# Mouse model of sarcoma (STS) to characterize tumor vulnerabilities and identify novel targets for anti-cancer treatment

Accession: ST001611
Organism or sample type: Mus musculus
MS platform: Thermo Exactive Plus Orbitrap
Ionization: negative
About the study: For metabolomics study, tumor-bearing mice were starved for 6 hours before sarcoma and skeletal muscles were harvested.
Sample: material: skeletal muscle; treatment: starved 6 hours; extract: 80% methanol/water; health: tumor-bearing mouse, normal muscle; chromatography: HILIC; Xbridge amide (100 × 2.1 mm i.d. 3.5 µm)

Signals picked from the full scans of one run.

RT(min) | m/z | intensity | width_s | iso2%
2.76 | 110.899 | 3.6e4 | 11 | -
2.76 | 604.320 | 3.2e4 | 5 | -
2.76 | 444.247 | 3.2e4 | 5 | -
2.76 | 70.946 | 3.1e4 | 8 | -
2.76 | 78.959 | 2.3e4 | 13 | -
2.76 | 217.003 | 2.2e4 | 14 | -
2.76 | 185.112 | 2.2e4 | 13 | -
2.76 | 132.886 | 2.1e4 | 6 | -
2.78 | 578.303 | 2.6e5 | 6 | 28
2.78 | 134.047 | 1.5e5 | 22 | -
2.78 | 225.186 | 1.5e5 | 6 | -
2.78 | 332.059 | 1.5e5 | 7 | -
2.78 | 602.346 | 1.1e5 | 10 | -
2.78 | 137.036 | 1.1e5 | 17 | -
2.78 | 144.870 | 5.9e4 | 9 | -
2.78 | 146.867 | 5.7e4 | 10 | -
2.78 | 334.056 | 5.2e4 | 6 | -
2.78 | 168.999 | 4.5e4 | 11 | -
2.78 | 130.889 | 4.5e4 | 7 | -
2.78 | 128.892 | 4.3e4 | 7 | -
2.78 | 580.319 | 3.8e4 | 7 | -
2.78 | 72.943 | 3.6e4 | 7 | -
2.78 | 129.092 | 3.5e4 | 34 | -
2.78 | 174.023 | 3.5e4 | 15 | -
2.78 | 263.059 | 3.0e4 | 10 | -
2.78 | 114.056 | 2.4e4 | 6 | -
2.78 | 356.104 | 2.2e4 | 6 | -
2.78 | 128.035 | 2.2e4 | 15 | -
2.78 | 142.973 | 1.3e4 | 7 | -
2.78 | 253.050 | 9.2e3 | 8 | -
2.80 | 283.083 | 2.2e5 | 12 | -
2.80 | 557.322 | 9.4e4 | 13 | -
2.80 | 528.309 | 5.4e4 | 6 | -
2.80 | 119.017 | 3.6e4 | 12 | -
2.80 | 135.895 | 3.5e4 | 15 | -
2.80 | 222.044 | 2.9e4 | 14 | -
2.80 | 182.947 | 2.7e4 | 11 | -
2.80 | 222.011 | 2.7e4 | 7 | -
2.80 | 160.842 | 2.2e4 | 10 | -
2.80 | 151.040 | 1.3e4 | 11 | -
2.80 | 113.024 | 1.3e4 | 7 | -
2.80 | 656.357 | 1.2e4 | 6 | -
2.80 | 243.968 | 1.0e4 | 13 | -
2.82 | 514.307 | 7.3e4 | 6 | -
2.82 | 223.170 | 6.2e4 | 6 | -
2.82 | 180.016 | 4.2e4 | 12 | -
2.82 | 211.001 | 2.4e4 | 11 | -
2.82 | 294.037 | 1.2e4 | 7 | -
2.84 | 526.295 | 1.4e5 | 7 | -
2.84 | 599.321 | 1.0e5 | 12 | -
2.84 | 166.984 | 3.5e4 | 10 | -
2.84 | 261.055 | 3.2e4 | 8 | -
2.84 | 188.045 | 2.9e4 | 15 | -
2.84 | 738.348 | 2.9e4 | 15 | -
2.84 | 273.092 | 1.6e4 | 10 | -
2.86 | 500.278 | 3.0e5 | 6 | -
2.86 | 254.080 | 1.7e5 | 15 | -
2.86 | 144.067 | 7.0e4 | 12 | -
2.86 | 619.291 | 4.9e4 | 12 | -
2.86 | 115.040 | 4.2e4 | 19 | -
2.86 | 504.309 | 3.5e4 | 12 | -
2.86 | 243.172 | 1.5e4 | 11 | -
2.88 | 199.170 | 1.0e5 | 9 | -
2.88 | 460.283 | 8.1e4 | 6 | -
2.88 | 450.299 | 2.6e4 | 5 | -
2.88 | 293.055 | 1.7e4 | 5 | -
2.88 | 145.054 | 1.5e4 | 11 | -
2.88 | 308.077 | 1.3e4 | 12 | -
2.88 | 71.062 | 1.1e4 | 8 | -
2.90 | 269.067 | 1.0e5 | 17 | -
2.90 | 148.980 | 5.9e4 | 23 | -
2.90 | 175.025 | 5.3e4 | 19 | -
2.90 | 632.359 | 1.9e4 | 13 | -
2.92 | 277.060 | 2.9e5 | 8 | 36
2.92 | 146.983 | 1.9e5 | 9 | -
2.92 | 508.340 | 1.7e5 | 5 | -
2.92 | 127.040 | 9.2e4 | 29 | -
2.92 | 115.076 | 7.7e4 | 18 | -
2.92 | 616.294 | 2.4e4 | 5 | -
2.92 | 215.010 | 1.3e4 | 17 | -
2.94 | 610.375 | 2.1e5 | 7 | -
2.94 | 476.278 | 1.8e5 | 7 | -
2.94 | 89.042 | 1.7e5 | 20 | -
2.94 | 89.012 | 1.4e5 | 15 | -
2.94 | 568.363 | 8.7e4 | 8 | -
2.94 | 89.046 | 7.2e4 | 26 | -
2.94 | 598.373 | 4.8e4 | 7 | -
2.94 | 309.113 | 4.0e4 | 13 | -
2.94 | 420.174 | 2.2e4 | 14 | -
2.94 | 146.046 | 1.6e4 | 14 | -
2.96 | 89.006 | 1.5e5 | 14 | -
2.96 | 92.032 | 1.1e5 | 32 | -
2.96 | 151.051 | 4.4e4 | 6 | -
2.96 | 242.086 | 2.4e4 | 12 | -
2.97 | 146.054 | 1.2e5 | 24 | -
2.97 | 89.079 | 1.0e5 | 13 | -
2.97 | 301.104 | 6.4e4 | 9 | -
2.97 | 144.046 | 4.6e4 | 15 | -
2.99 | 155.010 | 4.2e4 | 14 | -
2.99 | 247.014 | 2.5e4 | 13 | -
